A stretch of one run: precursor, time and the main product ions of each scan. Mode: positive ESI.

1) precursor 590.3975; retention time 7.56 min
101.0595 191
111.0425 318
129.0518 130
215.1266 257
255.1933 167
301.1996 207
341.2655 999
342.2682 180
343.1701 140
359.2772 217
360.2761 135
429.2452 975
487.3160 130
555.3889 398
556.3893 469
557.3934 140
573.3983 777
574.4056 209

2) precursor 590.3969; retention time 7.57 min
111.0407 230
129.0536 136
215.1275 253
301.1979 322
302.2067 114
341.2645 999
342.2683 330
355.2818 129
359.2760 141
401.2227 159
429.2485 664
430.2489 240
555.3868 820
556.3858 327
557.3947 169
573.3977 607
574.4036 240
575.4045 146

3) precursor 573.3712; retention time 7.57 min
101.0581 156
111.0417 182
129.0556 103
185.1138 99
215.1269 228
255.1911 106
283.2384 106
301.1963 501
302.1970 110
341.2663 999
355.2826 118
365.1343 198
429.2442 437
487.3223 179
496.4318 133
511.1323 118
555.3882 152
556.3906 133

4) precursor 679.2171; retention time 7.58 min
105.0336 79
142.9725 91
153.0304 67
211.2360 70
225.0712 70
289.1363 106
291.1600 70
293.1679 73
307.0054 73
336.8770 94
337.1036 510
338.1036 170
339.1030 115
365.1341 999
366.1386 291
367.1316 82
441.3364 76
511.7638 67

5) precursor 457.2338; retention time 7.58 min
106.0322 86
145.1230 246
175.0150 211
177.0895 156
178.1219 101
219.0421 101
268.9745 98
273.0255 129
319.1276 585
320.1302 144
354.2273 98
363.2382 94
413.1843 983
414.1859 999
415.1905 117
415.2975 125
455.1886 117
455.2681 98

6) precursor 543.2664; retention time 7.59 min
123.0625 132
135.0799 326
145.1220 215
213.2245 149
215.0441 143
291.0698 138
379.1917 193
385.1203 999
386.1209 160
387.1189 143
387.2145 353
405.1341 143
427.1632 177
458.2523 182
524.4299 138
525.2693 138
527.3652 547
528.3707 232

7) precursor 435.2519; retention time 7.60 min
101.0585 41
105.0316 217
111.0433 23
123.0403 38
129.0518 94
155.0058 22
177.0893 999
178.0920 118
179.0980 26
251.0452 72
313.2350 84
314.2374 38

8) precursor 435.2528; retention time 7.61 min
101.0567 35
105.0314 240
106.0332 20
111.0415 66
123.0409 35
124.0459 28
129.0536 78
177.0894 999
178.0904 109
179.0925 27
201.1090 35
251.0434 59
313.2342 187
314.2403 33

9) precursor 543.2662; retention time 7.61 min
135.0802 345
141.1107 211
145.1196 438
178.0939 242
254.0799 149
291.0785 206
292.0759 129
338.1955 144
383.2542 170
385.1178 999
386.1270 232
387.1201 278
387.2086 185
403.1517 144
489.4916 134
507.4982 268
527.3674 984
528.3708 376

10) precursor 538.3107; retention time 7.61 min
105.0321 148
106.0507 59
107.0501 54
135.0778 86
163.0746 57
177.0892 906
178.0935 82
199.1667 999
200.1694 177
377.1928 352
378.1934 70
379.1981 82
385.1182 143
399.2710 168
400.2849 107
462.1934 77
522.3195 70
525.2720 75

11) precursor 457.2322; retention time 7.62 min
141.1131 124
145.1214 663
146.1235 211
159.0126 117
175.0101 298
177.0889 377
178.0928 139
211.1551 117
263.0743 109
319.1284 999
320.1290 177
321.2367 268
413.1806 577
414.1861 513
415.1867 128
415.2917 309
455.1846 162
455.2291 121

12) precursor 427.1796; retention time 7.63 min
114.0882 56
125.0600 53
153.1264 53
203.1814 60
252.0489 128
252.0811 53
257.2558 79
273.0254 999
274.0295 146
275.0316 70
276.2917 60
291.0338 86
328.7994 56
382.0388 60
384.3389 56
424.1936 105
425.1851 70
425.2912 58

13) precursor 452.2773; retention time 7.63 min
105.0316 166
106.0343 131
127.0366 135
129.0503 158
129.0669 96
175.0130 185
177.0902 999
178.0983 139
215.0208 96
251.0438 243
252.0468 139
313.2355 224
314.2462 120
411.2075 131
413.1814 536
414.1861 270
415.2967 197
433.3328 100

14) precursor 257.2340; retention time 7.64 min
103.1043 999
107.1160 661
109.1350 630
117.1244 676
121.1341 615
123.1563 584
125.1333 860
139.1533 553
145.1685 446
149.1793 430
153.1813 461
159.1862 569
173.2079 569
177.2188 507
187.2221 661
202.2466 538
220.2757 692
237.2911 584

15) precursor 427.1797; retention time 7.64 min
109.1351 50
131.1284 53
133.9743 39
155.1252 39
176.0771 50
195.2343 43
215.1005 53
216.1137 46
252.1261 69
253.1260 66
257.2192 46
273.1126 999
274.1178 83
291.1280 126
295.2791 44
409.3116 43
424.4425 43
425.4272 62

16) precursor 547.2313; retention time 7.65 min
112.1206 544
133.1050 277
137.1019 435
141.1557 643
145.1682 376
146.1752 267
225.1434 564
243.1665 425
331.3186 287
341.2606 247
356.3224 287
387.3336 257
527.4556 356
527.5306 999
528.5376 682
529.5490 257
536.8545 267
537.1602 307

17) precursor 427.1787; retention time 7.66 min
153.1149 148
165.1576 160
189.2047 123
222.2460 136
230.1770 117
233.2163 117
233.2771 129
240.2730 136
240.8309 136
242.2589 136
253.2094 93
259.2885 123
273.1988 999
274.2043 234
376.4467 123
423.2866 117

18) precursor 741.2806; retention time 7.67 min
105.0979 80
165.1576 84
177.1998 100
262.8521 96
307.2064 88
337.3157 999
338.3192 84
339.3234 144
365.3621 84
384.4220 84
477.3589 92
478.4850 84
479.4034 120
549.6143 84
723.9833 148
724.9885 168
725.2415 84
725.9594 80

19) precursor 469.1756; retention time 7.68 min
105.0984 578
111.1125 99
123.1237 239
177.2002 999
239.2088 146
255.3133 120
257.2314 315
269.2389 111
273.2024 123
275.2496 161
361.3214 251
367.3376 114
379.3419 362
385.3505 99
427.4703 403
428.4691 263
439.4460 146
457.4539 114

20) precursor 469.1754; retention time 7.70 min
105.0991 675
106.1026 178
177.2013 999
178.2032 183
239.2085 183
257.2240 303
275.2508 507
363.3361 157
377.4172 183
379.3414 455
385.3584 240
427.4672 910
428.4773 340
439.4351 183
440.4486 188
449.6654 162
450.6691 193
457.4650 146

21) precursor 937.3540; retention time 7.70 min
187.1776 825
275.2608 825
377.4315 782
400.4680 825
493.0636 999
644.6464 912
921.9844 608

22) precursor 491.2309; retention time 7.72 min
105.0643 432
107.1190 94
119.1145 94
123.0814 90
145.1635 175
177.1447 999
178.1489 408
263.2368 102
266.2100 86
279.3158 110
302.1776 110
311.3579 86
351.3550 98
361.3471 86
438.3730 114
473.4481 277
489.4061 98
489.4860 106

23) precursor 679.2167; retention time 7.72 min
109.1350 34
143.1295 34
211.1612 34
217.0970 34
257.1522 34
269.8006 39
283.9442 34
298.8030 34
337.2093 481
338.2124 119
365.2491 999
366.2534 250
367.2588 111
368.2632 34
456.5006 36
479.3348 37
616.6376 40
677.6328 36

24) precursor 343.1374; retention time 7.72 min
105.0654 272
129.1077 51
137.1740 41
159.1306 60
163.1244 999
164.1286 219
286.2744 45
341.3928 39

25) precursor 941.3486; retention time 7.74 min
101.0584 369
105.0311 546
123.0459 411
177.0903 722
178.0908 327
377.1907 294
399.1755 302
417.1893 563
565.1974 403
597.2831 243
599.2816 243
600.2780 243
819.3372 311
819.3901 269
851.5428 260
937.4175 411
938.4011 999
939.3903 420

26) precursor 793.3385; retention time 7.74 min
101.0578 315
105.0320 521
129.0514 250
177.0878 999
178.0869 239
205.1573 293
251.0470 348
341.2646 510
377.1932 489
378.1976 358
406.2234 315
415.2304 402
492.2535 272
555.3908 293
671.3508 348
756.4921 293
773.5205 500
790.5098 652

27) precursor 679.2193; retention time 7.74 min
135.0779 62
175.0231 41
235.0643 42
246.1628 39
277.1582 41
277.2178 36
283.1447 36
337.1028 623
338.1052 130
339.1212 78
351.2439 37
365.1341 999
366.1376 295
367.1407 80
474.2795 36
519.1964 39
676.5038 41
677.4414 106

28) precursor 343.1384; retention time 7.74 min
105.0321 400
106.0323 72
113.1388 70
157.8065 52
163.0733 999
164.0777 157
168.9896 52
185.1175 49
283.0075 49
289.1770 52
304.2317 67
305.2503 36
311.2244 49
327.1216 57
339.2397 36
341.2661 80

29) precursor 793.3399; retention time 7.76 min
105.0326 657
106.0357 465
129.0511 794
169.1273 479
177.0885 657
178.0915 575
341.2655 794
377.1929 410
415.2323 548
449.3237 424
455.2234 520
509.3031 479
573.4067 561
701.4388 657
720.3474 506
723.4288 684
790.5330 602
791.5389 999

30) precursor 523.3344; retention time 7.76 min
105.0308 44
106.0322 46
109.0983 42
119.0876 52
135.1149 58
157.0705 44
201.1588 44
201.8616 42
212.0950 54
229.1292 46
253.1617 40
264.1219 39
267.1223 39
303.2233 54
309.2765 60
494.0062 40
520.3619 62
521.2113 999

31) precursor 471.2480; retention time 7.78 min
105.0315 568
123.1182 255
133.0819 255
145.1234 274
173.1344 255
175.0151 274
228.1387 255
239.1266 255
296.2224 578
319.1303 490
327.2833 274
409.3386 264
427.2010 999
428.1965 793
435.3823 382
437.3454 313
469.3081 313
469.3675 461

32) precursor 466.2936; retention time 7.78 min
105.0303 196
123.0451 49
129.0542 101
149.0210 47
161.1305 51
177.0898 999
178.0927 95
255.1943 115
271.2650 49
288.2053 55
329.2568 49
339.2208 53
349.2086 55
355.3545 63
382.1669 55
427.1953 328
428.2006 111
449.2946 53

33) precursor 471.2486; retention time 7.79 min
132.9123 153
133.0980 153
146.1204 286
147.1123 165
155.1380 146
157.1179 191
172.1130 178
175.0107 165
177.0866 267
255.1967 153
277.2143 229
279.2373 153
294.9202 153
295.2250 413
307.2603 178
319.1319 248
427.1954 999
428.2017 305

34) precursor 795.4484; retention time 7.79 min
111.0453 500
121.0965 477
251.0404 681
295.1866 477
366.1332 477
431.3897 545
460.2293 590
499.8209 522
509.3047 704
513.3210 522
577.2934 659
577.3680 999
709.3955 681
723.4361 886
791.5066 681
792.1476 636
793.3813 999
793.5242 522

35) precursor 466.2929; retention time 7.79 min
76.0105 71
105.0309 188
106.0355 81
125.0488 88
168.0372 84
175.0164 88
177.0881 999
178.0935 130
251.0458 172
255.1941 126
273.0279 81
327.2507 143
427.0976 133
427.2006 350
428.1965 114
429.2203 75
438.2717 84
464.3438 94

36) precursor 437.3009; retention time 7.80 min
105.0315 710
115.0736 605
120.0878 579
133.1003 526
150.0226 605
177.0939 631
185.1337 579
189.9720 605
251.0427 999
263.2244 500
277.2078 552
312.2915 631
339.2201 579
357.1971 552
383.3533 579
391.3316 500
399.1755 552
421.3697 657

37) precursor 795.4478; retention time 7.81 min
101.0598 999
129.0544 626
215.1237 679
383.1588 386
393.2920 373
455.2245 586
483.2610 400
495.2839 599
496.3041 440
510.2994 480
523.2736 400
577.3081 453
583.2608 373
669.3423 706
709.4094 520
710.4207 613
774.5126 373
792.5505 493

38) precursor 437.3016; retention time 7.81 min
106.0323 511
141.1146 533
147.1162 422
149.0235 600
155.1033 488
171.0360 444
175.0125 444
191.1741 466
197.0128 444
238.1684 444
239.1421 999
251.0415 910
257.0676 444
293.2495 488
297.1745 888
301.2946 577
320.0831 444
327.1755 511

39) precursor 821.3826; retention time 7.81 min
111.0453 263
123.0449 203
177.0877 999
183.0991 373
195.1392 212
303.6771 212
345.1251 305
366.1352 263
377.1349 212
417.1936 271
578.2978 355
599.2762 847
600.2860 398
617.2953 940
618.2910 415
681.2557 212
817.3745 398
818.4125 245

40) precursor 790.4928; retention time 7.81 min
101.0555 353
111.0431 454
129.0533 636
341.2673 626
365.1362 424
415.2295 626
416.2370 323
429.2462 333
455.2131 333
471.2811 363
541.3726 494
629.3531 444
630.3474 494
701.4429 515
755.4924 575
756.4931 384
773.4995 999
774.5119 474

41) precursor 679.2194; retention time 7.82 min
275.0867 40
306.2742 39
331.1758 34
335.1859 32
337.1020 510
338.1039 162
365.0632 33
365.1342 999
366.1383 380
367.1362 65
377.2044 36
395.2548 32
422.7942 33
519.3431 36
608.1922 32
616.3191 37
663.2719 43
677.4512 40

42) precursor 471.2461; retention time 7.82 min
105.0305 415
141.0911 369
145.1224 415
202.8798 384
210.1249 446
233.1054 369
239.2371 676
277.2151 507
278.2129 354
313.2699 999
331.2916 400
381.3318 369
417.3056 446
429.2080 400
435.3767 538
439.3420 369
455.3689 538
469.2212 400

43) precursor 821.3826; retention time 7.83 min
105.0295 293
177.0892 694
201.1094 186
241.1034 193
305.0764 230
345.1314 178
377.1969 182
477.2459 282
495.2503 193
545.2377 178
578.3044 431
579.2893 208
599.2803 880
600.2812 368
617.2910 999
618.2957 453
681.2645 189
819.5312 245

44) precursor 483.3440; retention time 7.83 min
125.0943 509
126.0669 227
135.0824 227
143.0700 282
171.1032 218
191.0038 209
227.1253 999
228.1264 300
239.1411 209
239.2249 218
283.1795 227
339.2238 282
435.3655 436
436.3662 336
441.2100 300
445.3692 272
480.3818 272
481.3579 209

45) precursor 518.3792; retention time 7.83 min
95.0843 78
105.0317 157
125.0946 114
136.0129 127
177.0898 431
227.1246 648
228.1307 114
235.0820 84
245.1362 600
246.1452 72
247.1402 102
313.2707 458
314.2768 139
375.2330 76
481.3472 92
483.3657 999
484.3696 407
485.3745 88

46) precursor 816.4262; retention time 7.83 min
105.0313 272
111.0421 213
123.0412 103
129.0550 117
177.0887 455
183.0993 151
201.1118 224
255.1616 121
377.1938 175
471.2711 191
577.2993 999
578.3002 429
599.2800 228
605.3379 101
617.2886 260
659.2747 139
799.4359 532
800.4432 228

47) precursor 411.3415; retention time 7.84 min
105.0274 558
105.0621 272
121.1009 376
131.0873 350
135.1126 467
146.0676 298
163.1407 285
175.1520 311
177.0894 999
182.1110 285
215.1783 298
232.1775 324
237.1662 363
252.0432 272
255.1523 298
273.1678 285
288.1818 376
390.2431 272

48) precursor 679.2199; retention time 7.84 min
105.0342 27
142.1156 27
150.0714 29
173.1528 28
235.0888 28
336.9354 28
337.1027 401
338.1046 131
339.0518 27
339.1114 46
340.1081 31
357.2536 30
365.1335 999
366.1368 271
367.1382 38
574.3929 30
677.3326 41
677.4234 32

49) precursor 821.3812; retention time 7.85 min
105.0300 150
111.0421 215
177.0887 807
178.0910 286
201.1111 230
255.1557 185
305.0716 145
377.1905 210
495.2544 170
577.2948 176
578.3019 185
579.3043 201
599.2797 755
600.2876 295
617.2907 999
618.2957 434
681.2626 223
800.4426 152

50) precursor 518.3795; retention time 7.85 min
105.0309 458
125.0956 153
177.0894 922
178.0912 223
227.1255 658
228.1269 235
235.0818 552
245.1354 570
313.2733 276
314.2728 194
375.2361 182
377.1985 264
378.2074 200
483.3635 999
484.3636 212
499.2434 176
515.3967 206
516.3934 165

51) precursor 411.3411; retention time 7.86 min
97.0590 279
105.0325 430
109.1067 279
123.1133 267
133.1050 290
142.0777 627
177.0864 999
179.0865 267
243.1712 267
252.0454 453
253.1998 290
266.2783 267
273.0228 418
304.8390 267
309.2809 279
377.1852 360
408.3702 511
408.7761 279

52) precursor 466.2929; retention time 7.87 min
105.0312 105
106.0333 77
129.0534 56
130.0559 50
153.0698 48
155.0712 52
177.0897 999
178.0939 112
239.1482 48
255.1902 99
271.2718 50
283.2686 54
327.0894 43
327.2522 217
328.2492 46
329.3153 43
372.1823 46
463.3463 74

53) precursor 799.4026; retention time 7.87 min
105.0314 181
111.0434 143
177.0884 532
255.1564 88
365.1309 128
377.1918 183
378.1936 97
405.2401 123
477.2936 121
523.2899 84
577.2990 882
578.3007 386
579.3102 86
605.3452 123
669.3333 126
795.4843 999
796.4883 966
797.4941 567

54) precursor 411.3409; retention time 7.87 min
95.0856 456
105.0322 804
107.0440 543
114.8583 456
124.0460 456
133.0882 630
143.0831 478
146.1277 500
147.1124 456
157.0806 456
162.9122 434
177.0892 999
178.0902 977
216.0308 478
225.0384 434
273.0245 673
371.2642 456
394.3109 500

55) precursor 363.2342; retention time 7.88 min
105.0316 361
106.0367 142
109.0999 81
111.0403 101
121.0261 135
123.0339 84
149.0216 999
150.0255 155
151.0280 78
163.0735 749
164.0764 391
165.0815 84
243.0970 290
261.1289 81
265.1449 128
271.0819 88
336.3256 199
361.2557 81

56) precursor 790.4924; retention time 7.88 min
101.0586 392
111.0418 717
129.0532 971
215.1251 447
287.1812 298
327.2529 392
341.2686 607
385.2262 281
415.2280 723
429.2442 359
449.3232 309
455.2232 309
541.3726 425
629.3522 805
755.4929 778
773.5034 999
774.4988 469
775.5043 325

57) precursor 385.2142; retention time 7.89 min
107.0872 585
109.0964 658
118.0832 609
136.1175 487
147.0159 487
159.1155 512
170.1184 487
175.0258 560
187.0622 585
203.1717 633
207.2129 633
243.0969 609
249.2545 560
287.1164 585
333.2996 536
358.3029 609
363.9930 609
383.3592 999

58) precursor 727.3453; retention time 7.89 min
125.0978 23
137.8464 23
207.1042 27
251.1162 20
337.1024 127
365.1339 999
366.1373 292
367.1427 52
375.6694 26
388.0195 25
422.0958 20
439.2132 20
562.7311 29
568.9028 20
724.5553 23

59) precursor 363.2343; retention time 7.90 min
93.0343 29
105.0321 78
106.0371 47
121.0253 62
134.1023 21
149.0214 999
150.0253 132
163.0728 236
164.0761 167
165.0780 37
167.0329 81
243.0979 56
247.1289 40
265.1382 37
321.1036 22
336.3274 26
345.2557 24
361.3001 31

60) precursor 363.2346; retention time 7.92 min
99.1146 54
105.0330 120
106.0349 50
121.0255 89
133.0865 34
149.0221 999
150.0253 124
163.0731 295
164.0763 449
165.0806 82
167.0301 94
243.0999 35
244.0976 35
247.1303 104
265.1432 99
266.1441 42
319.2761 44
361.3234 37

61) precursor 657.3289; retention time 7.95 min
105.0305 851
127.1407 814
141.1100 740
207.0984 888
211.0685 703
234.1325 777
270.1268 814
278.1852 999
319.1981 814
365.1367 851
366.1277 925
371.2201 740
411.2277 777
413.2864 888
472.3358 814
482.3525 814
535.3130 777
654.4203 740

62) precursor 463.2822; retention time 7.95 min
101.0576 60
103.8591 57
105.0322 219
123.0412 112
129.0526 120
153.0231 63
155.0984 65
177.0884 999
178.0898 279
185.1474 68
189.1563 65
245.1999 63
255.1904 60
341.2648 91
345.2336 60
402.3459 57
419.2900 63
445.3677 60

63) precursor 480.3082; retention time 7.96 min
105.0314 235
106.0331 41
112.0861 24
123.0424 23
129.0527 43
177.0893 999
178.0919 146
201.1120 37
227.1339 24
239.1460 32
269.2115 59
273.0165 26
323.1444 24
329.1564 27
341.2669 148
427.3647 23
463.2982 55
464.3019 26

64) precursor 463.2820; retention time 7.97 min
98.1097 28
105.0320 319
111.0445 27
123.0439 49
129.0524 52
147.0616 28
177.0895 999
178.0917 200
179.0971 31
243.0782 27
252.0590 37
269.2091 31
270.2150 47
289.1816 32
327.2403 28
341.2669 121
341.7588 29
342.2687 43

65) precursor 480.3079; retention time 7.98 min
105.0314 125
106.0345 23
123.0421 35
129.0533 28
177.0893 999
178.0922 122
269.2088 34
341.2656 89
342.2689 26
463.3023 21

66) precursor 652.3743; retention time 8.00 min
101.0580 52
105.0318 239
111.0418 79
129.0526 45
177.0892 999
178.0930 93
201.1085 137
313.2339 520
314.2380 84
337.1000 94
377.1931 555
378.1972 104
505.2431 50
513.3384 185
514.3425 63
523.2559 66
635.3763 78
636.3787 62

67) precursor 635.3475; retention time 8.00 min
101.0582 117
105.0317 271
106.0335 124
111.0415 109
123.0417 84
129.0519 130
177.0883 999
178.0938 133
201.1087 208
241.1777 58
313.2341 665
314.2380 196
315.2396 102
377.1936 539
378.1974 205
401.2193 93
506.2434 75
513.3372 147

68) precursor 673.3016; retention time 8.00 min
149.1254 446
163.0770 357
177.0885 374
189.1233 357
202.1102 357
284.1960 410
292.2187 500
297.2326 374
337.1688 500
377.1981 678
467.3666 393
469.3521 553
523.3513 410
670.3586 357
670.5063 999
671.3782 588
671.4525 410
671.5117 446

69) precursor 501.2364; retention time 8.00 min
107.0850 265
141.1107 999
154.0922 301
177.0912 831
177.9919 253
222.9612 313
254.1369 289
275.1328 253
281.9815 301
310.8315 277
337.0958 265
341.2295 301
365.1314 277
377.1926 349
417.8132 265
464.0629 277
494.3596 277
499.3764 361

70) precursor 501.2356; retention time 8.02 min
141.1132 648
176.7976 389
177.0881 999
178.0980 481
227.1278 352
319.1233 370
347.9909 425
365.1390 462
452.3300 444
485.3523 370
486.2944 407
498.2795 352
498.3466 370
499.3513 352

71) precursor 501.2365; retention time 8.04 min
105.0345 246
141.1109 835
177.0853 999
178.0927 287
188.9238 274
247.1993 287
257.0643 301
346.0908 287
366.1426 260
377.1771 260
378.2010 260
391.2999 287
441.2524 260
457.2950 315
462.4111 383
472.8195 287
499.2740 287
499.3611 219

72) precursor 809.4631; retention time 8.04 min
105.0334 354
191.0943 387
237.1874 451
275.1954 483
277.2043 419
337.1071 467
338.0747 370
365.1352 999
383.1588 403
464.3370 370
485.2821 548
486.2969 451
492.0282 387
538.3021 435
670.3040 387
773.5123 370
783.9650 370
789.5137 370

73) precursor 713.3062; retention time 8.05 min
95.0810 214
105.0323 674
161.0648 190
177.0880 714
202.1102 317
215.1577 190
229.0675 222
313.2723 190
335.1457 190
337.1017 222
365.1394 999
366.1371 349
379.2002 333
399.1801 278
441.2441 270
485.2848 230
577.3043 278
711.5110 238

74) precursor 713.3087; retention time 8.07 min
105.0329 345
112.0524 152
123.0404 257
175.0099 146
177.0884 538
183.1023 146
196.9976 169
273.1643 169
337.1025 579
338.1055 152
365.1336 999
367.1249 158
377.1903 310
378.1964 275
379.2023 193
417.1776 269
485.2960 187
553.2487 152

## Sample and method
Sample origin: Homo sapiens
MS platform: maXis
Sample: material: skin swab
Study: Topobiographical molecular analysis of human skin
